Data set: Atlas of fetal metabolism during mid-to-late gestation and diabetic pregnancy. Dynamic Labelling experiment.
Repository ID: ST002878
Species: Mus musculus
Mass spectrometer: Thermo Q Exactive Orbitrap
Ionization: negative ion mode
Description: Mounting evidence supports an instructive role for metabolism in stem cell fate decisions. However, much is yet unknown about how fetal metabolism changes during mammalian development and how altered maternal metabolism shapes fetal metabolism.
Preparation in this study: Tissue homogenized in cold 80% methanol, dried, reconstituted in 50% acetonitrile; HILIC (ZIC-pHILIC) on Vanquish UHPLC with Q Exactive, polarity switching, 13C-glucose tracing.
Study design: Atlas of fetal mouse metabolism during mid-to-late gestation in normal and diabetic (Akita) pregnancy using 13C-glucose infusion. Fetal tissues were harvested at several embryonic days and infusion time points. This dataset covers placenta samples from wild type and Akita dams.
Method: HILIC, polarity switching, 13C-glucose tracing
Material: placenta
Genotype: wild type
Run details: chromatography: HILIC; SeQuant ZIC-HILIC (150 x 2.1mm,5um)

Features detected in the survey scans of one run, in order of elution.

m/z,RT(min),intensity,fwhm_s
352.8401,20.30,1.4e4,360
411.0877,20.30,1.4e4,105
496.8341,20.30,1.2e4,98
103.0385,20.30,9.5e3,39
136.9474,20.35,2.4e4,435
662.8257,20.35,1.1e4,108
452.7987,20.35,9.4e3,26
388.8899,20.40,3.5e4,121
412.8606,20.40,1.4e4,339
233.9353,20.40,1.4e4,392
276.9251,20.46,2.0e4,289
310.9131,20.51,4.1e4,368
566.8378,20.51,3.3e4,322
392.8740,20.51,2.1e4,272
276.9426,20.51,1.2e4,299
354.9197,20.51,1.2e4,134
644.8151,20.51,1.1e4,134
277.1829,20.51,1.0e4,20
154.9705,20.57,9.3e4,308
155.9577,20.57,3.0e4,398
488.8610,20.57,2.8e4,322
214.9251,20.57,2.3e4,322
430.8580,20.57,2.1e4,213
630.7754,20.57,1.8e4,329
130.0857,20.57,1.0e4,20
137.0228,20.57,1.0e4,16
232.9480,20.62,3.6e4,315
252.9433,20.62,2.6e4,381
526.8456,20.62,2.1e4,170
123.0295,20.62,1.1e4,26
116.0700,20.62,9.7e3,23
256.9145,20.68,1.9e4,452
114.9565,20.68,1.2e4,134
248.0781,20.73,1.1e4,59
76.9809,20.79,1.8e4,318
176.0814,20.79,1.2e4,131
221.0665,20.79,1.2e4,68
377.8401,20.79,1.0e4,36
410.8840,20.84,2.0e4,312
332.9072,20.84,1.8e4,312
215.0553,20.84,1.3e4,246
254.9298,20.89,3.1e4,332
166.0454,20.89,2.0e4,299
552.7989,20.95,1.7e4,355
156.9549,20.95,1.6e4,66
198.9652,20.95,1.3e4,259
492.8328,21.01,2.5e4,352
388.0279,21.01,1.2e4,187
355.0963,21.01,9.9e3,85
199.1323,21.06,1.0e4,43
118.0031,21.11,1.1e4,46
652.7580,21.11,1.1e4,39
165.0653,21.11,1.0e4,46
253.0847,21.11,9.9e3,33
437.8249,21.11,9.9e3,33
84.0439,21.11,9.6e3,62
397.8363,21.17,1.2e4,29
356.8640,21.17,1.1e4,20
242.1028,21.17,1.1e4,138
414.8559,21.22,1.5e4,352
144.1095,21.22,1.0e4,36
208.9331,21.28,1.3e4,66
206.0668,21.28,1.3e4,53
147.0183,21.28,9.5e3,36
194.9631,21.33,2.7e4,315
103.0385,21.33,1.1e4,62
122.0708,21.33,1.0e4,36
288.0690,21.39,2.1e4,285
106.0475,21.44,1.2e4,30
229.0712,21.44,1.1e4,43
134.8930,21.44,9.5e3,36
398.8387,21.50,1.0e4,36
137.0228,21.50,1.0e4,43
276.8998,21.55,4.9e4,465
198.9652,21.66,1.0e4,46
94.9946,21.72,1.2e4,23
129.0653,21.72,1.0e4,27
184.9364,21.77,1.1e4,29
139.0747,21.77,9.1e3,33
447.9940,21.83,2.2e4,355
366.0457,21.83,1.0e4,30
131.0698,21.88,1.1e4,88
94.0074,21.94,2.3e4,275
156.9547,21.99,1.8e4,26
240.1420,21.99,1.6e4,445
569.9347,21.99,1.4e4,472
246.0983,21.99,1.2e4,46
352.8399,21.99,1.1e4,36
210.0771,21.99,9.4e3,49
314.8967,21.99,9.2e3,46
94.9823,22.04,1.7e4,29
94.9947,22.04,1.3e4,42
208.0964,22.10,1.0e4,39
356.8641,22.10,9.2e3,29
166.0453,22.15,1.9e4,42
469.9756,22.21,1.4e4,358
136.9898,22.26,2.5e4,252
145.1218,22.26,1.4e4,42
143.0337,22.26,1.3e4,52
226.0719,22.26,1.2e4,95
